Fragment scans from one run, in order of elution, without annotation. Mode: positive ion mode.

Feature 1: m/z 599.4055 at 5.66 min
125.0967	61
192.8735	61
211.0939	64
225.1524	56
290.1875	61
298.1364	63
311.1313	90
319.2231	64
337.2674	100
388.2358	57
459.2935	58
510.2821	73
580.4000	53
597.3416	68

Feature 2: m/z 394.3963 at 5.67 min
110.0706	71
122.0223	66
139.1104	71
219.1728	68
228.9697	75
298.1708	72
311.1300	83
311.1715	68
323.1140	68
328.9096	66
337.1167	65
338.7226	100
359.2527	77
371.1939	85

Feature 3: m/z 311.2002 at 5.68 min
123.0377	71
133.1001	52
142.9397	91
148.0536	54
169.1539	62
179.1026	52
193.1582	69
196.0926	78
201.0673	80
225.0807	78
249.1901	57
269.0962	62
296.3145	72
309.1520	100

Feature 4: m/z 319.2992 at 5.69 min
91.8612	100
119.0249	48
128.9002	62
209.0316	55
220.1372	69
227.0434	40
253.1735	32
275.1891	58
280.2565	58
316.3212	68
317.1287	37
317.3239	88
317.3661	71

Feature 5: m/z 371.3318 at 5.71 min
131.0554	68
137.1410	41
199.1641	62
211.2035	41
243.1794	39
252.1357	38
255.2280	100
268.2598	59
328.1517	38
329.1763	38
334.2505	46
335.2262	40
352.3230	45
369.2181	40

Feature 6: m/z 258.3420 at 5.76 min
81.0763	22
111.1169	17
115.9103	21
132.1076	24
146.1178	25
147.1195	27
160.8971	22
203.1803	16
211.1281	19
211.2062	19
219.9656	17
239.2048	17
256.2633	21
256.2959	100

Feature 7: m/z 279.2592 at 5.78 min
98.9841	78
119.0854	71
131.8698	75
144.0730	54
158.0698	78
163.8155	80
184.0765	69
213.1308	49
221.1151	100
221.1920	68
223.1081	76
240.0919	64
263.2420	93
277.1264	63

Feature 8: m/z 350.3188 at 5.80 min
110.0726	17
135.0792	15
140.0081	15
140.0372	100
142.0310	19
155.1016	20
163.1057	17
181.1615	22
222.0601	25
277.2093	17
302.1764	19
305.1518	33
306.0945	18
348.1924	16

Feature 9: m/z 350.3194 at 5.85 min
76.9412	8
83.9467	9
129.1351	8
140.0366	100
163.9761	7
195.9865	10
214.0850	8
288.0992	7
298.9440	9
311.1148	7
311.1791	12
320.6606	7
336.1705	9
350.3168	32

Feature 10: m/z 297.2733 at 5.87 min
115.0379	39
151.1078	40
161.0916	41
163.0702	45
172.1223	43
205.2621	37
239.2511	45
257.2439	100
258.1144	46
263.1196	38
270.2855	48
277.0737	39
282.2796	71
295.2109	60

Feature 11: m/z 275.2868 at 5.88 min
103.0704	26
109.1023	46
129.0921	22
137.1339	28
165.1607	25
183.1758	53
184.1801	25
201.1884	28
202.1889	41
210.2559	32
219.2108	24
220.0158	28
254.0573	23
257.2092	100

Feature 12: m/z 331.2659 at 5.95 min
143.0005	35
149.1331	37
170.1181	35
219.2052	100
237.1170	35
251.2003	46
257.1726	45
271.1896	38
289.1501	95
294.1810	53
299.2267	37
313.1967	35
329.1641	41
329.1773	47

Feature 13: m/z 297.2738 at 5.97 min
128.1130	93
169.9599	76
175.0960	93
181.1218	73
183.1360	84
185.0125	76
243.1116	100
251.2018	73
256.2608	87
257.2461	76
259.1263	82
268.3071	100
275.2540	89
295.1651	85

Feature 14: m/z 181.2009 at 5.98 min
121.0986	56
128.0455	15
137.1389	46
160.0857	49
160.1638	13
163.1511	100
163.1697	58
165.0511	32
179.1108	34

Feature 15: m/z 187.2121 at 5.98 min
145.9595	69
159.0701	95
166.0907	100
184.0960	28

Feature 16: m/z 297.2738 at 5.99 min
85.9295	83
119.0642	68
129.9691	74
136.9271	91
137.1344	68
188.1686	70
219.2144	68
221.8208	100
249.9986	72
255.1251	76
257.0805	74
257.2081	72
262.1820	72
283.0558	72

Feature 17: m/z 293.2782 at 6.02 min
114.0903	45
123.0819	45
143.8657	46
160.1325	100
177.1638	43
179.0814	62
183.0982	40
193.1223	43
221.1719	41
250.2122	49
255.1374	51
266.1728	68
267.0404	84
291.1845	41

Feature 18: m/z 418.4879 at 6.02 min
127.0722	71
135.0980	63
303.1534	67
305.2011	79
308.1214	63
310.1473	94
311.1539	100
312.3355	67
334.1708	59
335.1028	78
357.1435	71
386.3246	87
416.3470	68
416.9319	73

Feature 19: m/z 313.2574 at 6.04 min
104.0710	43
117.0532	50
135.0472	41
179.8572	49
217.2004	43
231.0733	44
245.0110	55
253.2114	40
255.1278	48
268.3036	44
285.1483	42
296.2892	46
298.3042	100
310.1753	41

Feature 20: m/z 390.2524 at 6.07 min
157.0860	55
243.1705	54
273.2615	49
277.2763	48
325.1455	49
326.1330	53
347.1247	53
349.1321	50
362.2122	65
375.1883	48
385.1488	56
388.2448	100
388.3782	68
388.7461	50

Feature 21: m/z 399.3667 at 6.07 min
117.8987	34
188.0210	34
198.0875	38
237.2182	38
276.9020	46
296.2935	100
297.3039	64
314.9073	34
329.1480	36
355.1459	43
357.1963	76
379.3396	39
390.9225	38
397.2869	39

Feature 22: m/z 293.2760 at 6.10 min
128.0138	39
133.1000	37
147.0794	41
151.0992	58
153.0959	54
160.1313	100
211.0590	40
217.1241	46
225.1284	44
233.1864	49
237.2180	39
245.1604	53
275.1957	38
291.0490	40

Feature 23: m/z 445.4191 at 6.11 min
111.0836	62
133.0382	77
152.1742	58
167.0358	62
173.1031	62
214.9832	56
229.1475	67
255.9678	62
265.7835	55
317.0758	67
334.1492	54
358.7212	60
443.2866	60
443.3476	100

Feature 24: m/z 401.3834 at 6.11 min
159.1253	42
171.1450	32
189.0566	30
245.0765	37
282.1555	36
283.2765	38
284.2603	31
296.2914	100
338.2675	34
367.7171	38
385.7579	42
399.1932	32
399.3701	50
401.3775	35

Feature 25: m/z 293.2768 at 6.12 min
110.0979	39
160.1304	100
161.0995	28
175.0249	44
180.0334	32
206.1502	40
221.1128	25
229.1294	54
237.2428	30
257.2174	31
267.2390	38
273.1070	32
278.2150	30
291.2243	24

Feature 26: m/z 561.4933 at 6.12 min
150.1020	66
227.1195	99
245.1465	100
251.0882	68
251.1197	59
260.0368	74
355.2904	62
359.2717	61
425.3735	61
436.2322	63
542.3738	71
550.0945	61
558.9842	60
559.3273	65

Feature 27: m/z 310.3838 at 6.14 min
112.0316	93
135.0936	84
148.1532	65
195.9480	82
203.1782	75
203.8539	85
210.1216	93
239.2374	96
271.1834	100
291.1995	84
292.2220	64
292.3026	67
295.9794	85
308.2126	73

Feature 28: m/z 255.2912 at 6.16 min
95.0995	32
123.1198	29
125.0906	23
135.1169	26
140.1124	22
163.1573	23
173.0825	22
192.1395	26
195.1747	24
211.1147	26
219.2119	65
221.2198	26
237.2194	100
238.2282	26

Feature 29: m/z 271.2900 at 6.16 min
79.9037	73
120.0915	81
121.1002	81
125.0950	81
127.1174	100
151.1134	63
153.1224	74
155.1470	81
168.1852	71
208.2130	71
210.1154	90
216.1991	63
222.2421	84
253.2186	79

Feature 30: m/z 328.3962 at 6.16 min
117.0535	9
125.1329	9
143.9735	9
215.0128	9
219.2088	8
271.2264	8
280.2965	12
285.2753	22
292.2905	13
293.2813	8
310.3085	100
311.3117	18
312.3318	10
326.2416	8

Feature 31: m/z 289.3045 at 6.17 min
123.1165	68
177.1537	31
179.1810	41
206.0764	38
215.1996	36
226.2173	33
234.1941	30
241.1860	33
263.1659	32
271.2302	100
272.2236	55
273.2263	33
287.1901	38
287.2701	33

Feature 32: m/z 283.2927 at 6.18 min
123.1170	68
128.0009	60
129.0997	55
151.1087	100
159.1460	46
167.1381	54
183.1394	51
185.0267	59
187.1658	54
217.1515	56
240.2045	52
265.2162	53
268.2617	52
268.3047	52

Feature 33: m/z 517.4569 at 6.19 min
169.0201	100
209.0469	82
247.1410	93
257.7484	79
263.2357	79
296.1309	88
299.1659	86
320.7195	82
345.2340	91
373.1803	96
375.1431	89
379.1550	95
425.2724	79
470.3171	82

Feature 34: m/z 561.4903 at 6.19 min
143.0725	60
227.1284	100
283.1513	61
301.1932	70
349.1831	64
355.2783	99
402.1942	55
415.2328	55
484.2901	63
507.3529	67
525.3680	91
532.0854	55
544.3351	61
544.4055	64

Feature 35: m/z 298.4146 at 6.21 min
91.0541	33
121.1002	33
135.1170	32
139.1132	35
145.1101	38
161.9650	31
191.1824	51
209.1849	84
229.0337	31
239.1600	31
256.2711	31
264.8896	35
283.2241	100
291.6854	32

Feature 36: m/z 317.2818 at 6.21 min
130.9968	71
145.0861	88
149.0632	76
161.0570	70
203.1815	81
204.1187	64
228.9795	100
257.2628	68
275.1638	66
297.1967	63
301.2069	76
313.0464	78
315.1025	70
315.1841	92

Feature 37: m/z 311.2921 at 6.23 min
109.0962	45
135.0424	100
161.0980	70
193.1230	57
216.0911	39
223.0470	38
226.1217	56
261.2103	41
271.1480	53
275.2002	37
309.1464	44
309.1578	37
309.1652	48
309.2388	55

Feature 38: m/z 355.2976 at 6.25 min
107.0687	100
108.0740	16
131.0811	16
155.1150	23
187.0251	15
189.0272	21
194.0090	15
209.1016	15
263.2244	18
275.2550	45
306.1871	17
307.2082	19
313.3178	18
321.3149	19

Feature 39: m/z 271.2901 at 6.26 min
111.0829	46
111.1218	100
127.1086	46
137.0998	43
139.1133	58
157.1190	47
173.1377	52
177.1619	54
181.1561	44
195.2139	59
207.2152	66
217.1867	50
219.2120	61
243.1342	64

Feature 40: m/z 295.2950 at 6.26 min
100.9906	45
106.1278	37
122.0382	37
135.0824	43
160.1349	84
165.1284	48
179.1395	66
207.1350	41
223.1333	37
223.1631	51
241.1966	65
261.2297	42
277.2151	41
293.2427	100

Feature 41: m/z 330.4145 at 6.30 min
146.0919	9
212.2292	9
240.2657	11
248.2837	9
263.8797	9
269.2071	9
283.3140	8
294.3087	21
299.6990	8
312.3245	100
312.3703	9
313.3239	32
323.2291	10
326.0868	9

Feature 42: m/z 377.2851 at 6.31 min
182.1117	14
188.1059	19
281.1373	14
297.2383	100
298.2379	17
315.1939	17
317.2074	16
320.1346	22
323.1897	18
341.3066	17
359.2043	22
370.7002	15
371.7700	21
375.2519	16

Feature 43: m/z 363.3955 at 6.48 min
125.0952	68
175.0939	71
183.1743	58
195.1248	73
205.1549	57
216.9993	51
232.0744	71
257.1441	64
263.1501	52
268.2395	56
301.1414	100
313.1839	74
325.2327	58
361.2303	53

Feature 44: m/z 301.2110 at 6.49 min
109.1004	45
111.1197	52
141.0919	46
153.1311	47
191.1728	66
195.1750	56
203.0937	43
224.1303	51
239.1362	100
245.0755	55
246.0910	46
248.1557	53
285.1722	47
286.2427	47

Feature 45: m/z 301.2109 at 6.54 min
111.1155	52
123.1155	51
170.1215	52
196.0908	49
209.1995	41
212.2355	47
229.2152	62
255.8829	64
265.2528	46
267.0189	56
270.1432	43
282.2728	44
285.2400	100
299.3485	47

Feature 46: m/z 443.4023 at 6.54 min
121.1013	12
159.0733	12
177.1117	22
199.1035	13
271.0795	12
363.3083	13
384.1898	11
416.2434	12
433.2590	11
438.7064	11
441.2641	100
441.3181	11
441.7657	48
443.4081	13

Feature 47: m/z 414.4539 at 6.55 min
107.0854	28
186.1953	27
189.0465	27
200.9639	29
251.1113	27
292.2502	27
297.2750	100
313.1665	30
352.3550	31
361.7253	36
397.3203	34
411.1112	29
412.0924	64
412.3417	32

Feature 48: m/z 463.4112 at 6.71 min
127.1491	72
144.0836	100
295.1115	75
307.6655	75
325.2371	99
328.7235	68
363.1347	70
377.2063	65
383.3050	72
424.2736	96
443.6890	68
452.2052	66
461.2040	65
461.2956	68

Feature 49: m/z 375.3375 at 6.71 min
126.0229	85
177.1117	87
235.2495	69
255.0814	61
261.1398	100
267.1718	80
268.7289	79
269.1172	80
269.8555	100
285.2203	74
328.2619	61
373.1834	72
373.2307	77
373.7574	74

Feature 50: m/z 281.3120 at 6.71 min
92.0563	76
107.0854	66
135.1149	79
148.9954	100
169.0667	71
173.0907	77
177.1567	68
217.1839	73
222.1388	84
224.1781	66
245.2240	76
246.2298	76
262.7696	79
279.2427	68

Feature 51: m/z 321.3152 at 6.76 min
90.0153	76
103.0509	74
105.0748	61
160.1319	70
206.0770	65
208.1907	65
217.0345	64
261.1915	64
266.2231	59
283.1841	70
283.9817	68
284.1763	62
305.7663	72
319.2248	100

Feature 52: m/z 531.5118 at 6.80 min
153.0942	62
177.8777	80
221.1353	74
228.1161	70
255.2337	100
293.2135	70
350.1505	62
425.1820	75
458.2893	62
466.2604	71
497.3292	71
509.9604	79
529.2156	86
529.3530	74

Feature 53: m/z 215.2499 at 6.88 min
103.0711	89
145.1222	72
162.0842	92
167.0777	77
177.1620	91
193.1122	100
198.0716	21
212.1341	92
213.1585	77

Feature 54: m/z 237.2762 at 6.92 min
88.9349	48
91.0530	49
109.0715	56
109.1048	100
110.1006	59
126.0968	58
135.1126	48
149.1292	59
163.1452	49
177.1649	57
196.1161	59
219.2115	78
220.2124	49
235.1765	42

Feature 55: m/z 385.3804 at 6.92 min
97.1032	32
121.1037	56
151.0283	28
173.0909	38
179.1118	27
211.0113	38
296.1726	33
311.2611	31
337.0566	34
340.2426	33
360.1870	36
369.7023	36
383.1775	100
383.3171	27

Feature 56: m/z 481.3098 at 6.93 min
189.0440	57
241.9879	57
254.1386	52
275.1909	71
287.0518	52
352.2546	50
365.7260	51
399.3010	56
412.2382	78
415.1403	54
415.3512	55
461.2773	54
479.2962	100
479.3392	94

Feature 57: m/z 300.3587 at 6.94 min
137.1302	37
145.0863	37
156.1429	37
179.1675	41
215.0892	39
221.1759	39
239.2404	37
240.2387	50
282.2726	85
283.2601	100
284.2671	41
293.7389	34
298.1688	36
298.2423	47

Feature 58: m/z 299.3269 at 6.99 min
111.1198	48
112.1195	43
121.9745	42
123.1132	46
147.1212	43
169.1574	46
175.1495	44
211.0689	60
212.1660	42
225.2209	100
234.1947	48
257.2431	48
279.2661	40
297.1766	47

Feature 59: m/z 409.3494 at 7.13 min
128.0597	69
133.9587	69
187.0193	86
219.2096	70
311.3032	73
326.2788	89
345.1719	70
349.1542	64
378.3383	100
379.3148	86
379.3564	83
380.7696	70
383.1965	83
407.3055	69

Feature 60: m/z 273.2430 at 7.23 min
95.0842	37
98.1019	20
131.0221	23
145.1007	19
151.1407	18
203.8177	27
212.1690	21
212.2096	17
229.2127	56
230.2168	100
231.2195	44
248.2280	17
271.0871	35
271.1419	20

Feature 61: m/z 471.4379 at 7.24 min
154.1377	81
181.1977	86
221.0132	90
229.1757	100
275.0752	73
356.7619	71
357.1980	93
364.2089	71
375.1824	71
377.1972	86
423.2235	97
444.7084	80
469.4118	78
469.4506	80

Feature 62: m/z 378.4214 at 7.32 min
85.0814	38
165.1667	37
177.0930	33
195.1221	32
237.1388	36
347.7453	34
350.7579	32
356.2523	100
356.7551	47
357.2431	38
357.7656	39
361.2294	34
367.6725	32
370.7545	32

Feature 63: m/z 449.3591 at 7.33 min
174.0711	11
239.2401	11
298.1685	11
314.3012	13
327.1808	14
330.3235	12
336.2160	11
353.2630	13
369.2949	100
370.2951	54
371.3004	11
431.2767	11
447.2502	11
447.2839	14

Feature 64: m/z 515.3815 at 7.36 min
122.0934	45
142.9389	100
155.0682	49
155.1023	55
175.1524	59
223.9521	50
283.2529	75
399.2870	49
442.5085	58
468.1887	53
470.2276	48
513.3021	57
513.3489	63
515.3747	73

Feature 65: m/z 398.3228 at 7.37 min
96.9269	28
113.0984	32
148.1152	26
149.0246	39
210.0527	25
240.0997	100
252.0696	26
312.2873	25
321.2836	24
326.1674	27
337.2321	27
350.7661	26
363.2415	24
396.3671	51

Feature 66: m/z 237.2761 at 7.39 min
95.0827	31
109.1007	36
112.0807	25
123.1180	36
125.0933	24
135.1174	53
139.1489	24
149.1293	48
153.1685	25
177.0882	25
219.2083	100
220.2102	54
221.2236	32
235.2072	24

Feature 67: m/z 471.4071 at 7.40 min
133.0818	16
134.0854	12
195.1246	13
196.1246	12
198.1727	12
267.2081	13
285.2712	16
301.3080	13
329.2981	13
367.2120	12
391.3402	100
392.3426	64
468.4558	12
469.3874	23

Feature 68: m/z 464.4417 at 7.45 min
125.8420	56
150.0515	54
155.0853	48
182.0988	47
184.1157	56
210.9966	51
227.1226	56
265.1945	47
281.0247	47
321.7577	53
393.2532	100
396.1749	47
416.0162	58
426.3336	64

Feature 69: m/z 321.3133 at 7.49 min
93.0884	64
152.0793	53
157.0994	53
163.1121	52
179.1400	100
247.2384	47
264.0586	73
291.6793	47
298.2241	56
318.8020	38
319.1432	30
319.1859	44
319.2244	51
319.2677	54

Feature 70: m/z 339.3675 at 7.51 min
89.0212	92
93.0673	72
113.0962	72
125.0954	73
151.1530	67
162.8174	77
163.0714	69
198.1278	75
266.2505	67
304.3032	92
310.1631	67
312.2801	70
315.1562	91
337.2831	100

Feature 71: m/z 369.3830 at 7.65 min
140.1132	12
155.9420	7
156.9126	11
192.1295	10
221.0789	10
302.7090	11
326.2397	11
326.2972	8
344.7400	11
347.1607	8
366.2140	8
367.1362	8
367.2813	100
367.4260	9

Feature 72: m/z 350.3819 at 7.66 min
204.1963	31
217.1317	45
279.2769	35
290.9157	20
293.2999	22
295.8342	15
307.1884	23
307.7502	25
318.0072	18
322.2228	22
328.2340	25
347.4277	17
347.9843	29
348.2556	100

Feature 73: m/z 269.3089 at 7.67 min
98.9752	30
123.1159	30
135.1138	49
139.1086	43
153.1236	90
181.1586	44
189.9948	34
209.1922	33
227.2041	35
233.2264	72
234.2273	33
251.2353	100
252.2341	38
267.1575	46

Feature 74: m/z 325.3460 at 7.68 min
117.0691	48
153.8268	44
185.0651	61
189.0442	48
195.1005	45
199.0029	51
216.0480	49
243.2032	48
251.2283	43
279.2253	100
279.2667	48
307.0731	70
308.2005	52
323.1520	58

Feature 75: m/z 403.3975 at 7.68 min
76.0855	22
122.1001	22
163.0742	18
171.1369	100
172.1379	33
175.1551	14
203.1822	14
222.0503	21
275.2704	16
319.2029	16
321.2160	15
337.2068	14
337.2689	13
401.3179	17

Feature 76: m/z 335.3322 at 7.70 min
118.8564	52
130.9356	54
250.1413	38
274.0894	38
275.9540	73
277.2382	40
292.2574	42
309.1862	40
318.2439	33
319.1930	35
324.8711	37
329.3087	44
333.1449	100
333.2435	58

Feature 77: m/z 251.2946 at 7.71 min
85.1202	76
97.0993	71
105.0320	61
121.0993	70
139.1136	100
163.1477	93
177.1596	73
191.1759	71
211.0547	71
223.1219	68
223.2021	59
231.2139	58
233.2293	81
235.2406	90

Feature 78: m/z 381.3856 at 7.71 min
109.1027	39
179.0186	37
193.1954	35
205.8971	37
207.2128	37
229.1066	36
230.1047	35
239.1452	48
290.2028	49
291.2626	41
350.2742	35
365.2988	53
379.2294	39
379.2798	100

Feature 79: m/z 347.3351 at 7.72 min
109.1005	51
110.9206	57
113.1364	47
119.0668	42
136.8414	57
206.1940	44
229.0250	44
241.9846	43
307.1876	52
319.1358	53
325.1973	43
327.2820	96
345.1538	52
345.2344	100

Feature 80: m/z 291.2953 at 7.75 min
102.9682	24
109.0633	21
113.9529	24
116.1064	28
135.0388	26
144.1030	23
160.1334	100
161.1358	26
217.2019	26
289.1259	26
289.2207	26

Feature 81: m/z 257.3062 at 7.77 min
95.0981	93
101.0610	67
111.0803	58
125.1002	83
129.0957	85
131.1068	80
137.1307	67
139.1562	75
143.1017	83
145.1180	75
149.0057	100
159.1342	57
198.1087	52
239.2351	57

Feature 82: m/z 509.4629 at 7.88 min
103.0834	17
135.8424	15
141.1655	15
165.1697	17
221.1349	16
221.2226	16
237.1461	16
239.2346	94
250.1478	16
257.2458	100
409.2902	14
471.3460	15
486.5625	17
507.3302	41

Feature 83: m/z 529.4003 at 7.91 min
123.0386	57
133.0850	60
142.9363	89
154.0911	56
155.0931	57
239.1455	58
312.3016	66
417.2316	52
425.3262	100
427.2418	70
459.3438	60
460.1545	56
485.9879	57
527.2958	65

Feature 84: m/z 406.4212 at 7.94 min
133.0873	44
153.1636	60
162.9802	44
195.1143	52
220.1713	48
223.0062	53
257.1552	61
266.1747	54
298.8503	43
317.2799	44
360.3258	88
361.0982	44
361.3214	100
385.2811	63

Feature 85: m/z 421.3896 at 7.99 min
125.0620	94
127.0370	100
137.0557	66
158.1127	73
183.0427	64
226.7960	71
352.7850	64
365.2541	73
378.1216	66
379.2679	81
381.2936	64
406.3721	73
419.2619	73
419.3056	69

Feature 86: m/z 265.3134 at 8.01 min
95.0833	47
105.0648	66
111.0822	75
123.1115	63
126.1103	46
130.0197	70
151.1483	57
164.1458	57
167.1372	67
207.0955	48
209.1827	46
247.2383	100
248.2504	46
249.1071	47

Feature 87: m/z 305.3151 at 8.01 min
245.1311	98
257.1999	100
259.1312	37
262.0931	46
265.2437	57
268.0513	94
289.1396	54
290.0878	76
303.2179	48

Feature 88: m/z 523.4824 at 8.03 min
123.1205	11
163.1532	12
193.1128	11
257.8261	14
269.2716	11
295.2185	12
309.2778	12
353.7024	11
379.1333	11
405.1666	18
479.3774	11
501.9235	12
521.1823	15
521.3462	100

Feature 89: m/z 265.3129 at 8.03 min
98.9892	74
105.0731	53
111.1201	64
121.0996	61
135.1131	67
137.1330	74
209.1098	56
242.9987	25
247.2323	100
248.1316	56
252.0560	42
263.0028	22

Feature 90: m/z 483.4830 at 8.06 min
116.0509	24
154.0024	24
227.1205	26
240.1255	24
272.1990	28
312.7172	27
353.1488	26
383.3437	64
425.2169	28
443.2618	33
445.3480	27
480.3666	71
481.2706	64
481.3631	100

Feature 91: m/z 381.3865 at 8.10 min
127.1448	67
132.9793	67
146.1431	75
237.2165	91
250.0847	100
252.2106	96
315.2235	76
320.9019	65
332.7303	96
339.1754	65
340.1913	84
357.0968	78
363.3211	80
378.2927	69

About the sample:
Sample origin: Homo sapiens
Acquired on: maXis
Preparation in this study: Moist swabs (50% ethanol), extracted in ethanol-water (1:1); reverse-phase C18 LC, ESI positive, Bruker maXis Impact MS/MS.
Clinical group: healthy
Extract: ethanol-water (1:1)
Material: skin swab
Method: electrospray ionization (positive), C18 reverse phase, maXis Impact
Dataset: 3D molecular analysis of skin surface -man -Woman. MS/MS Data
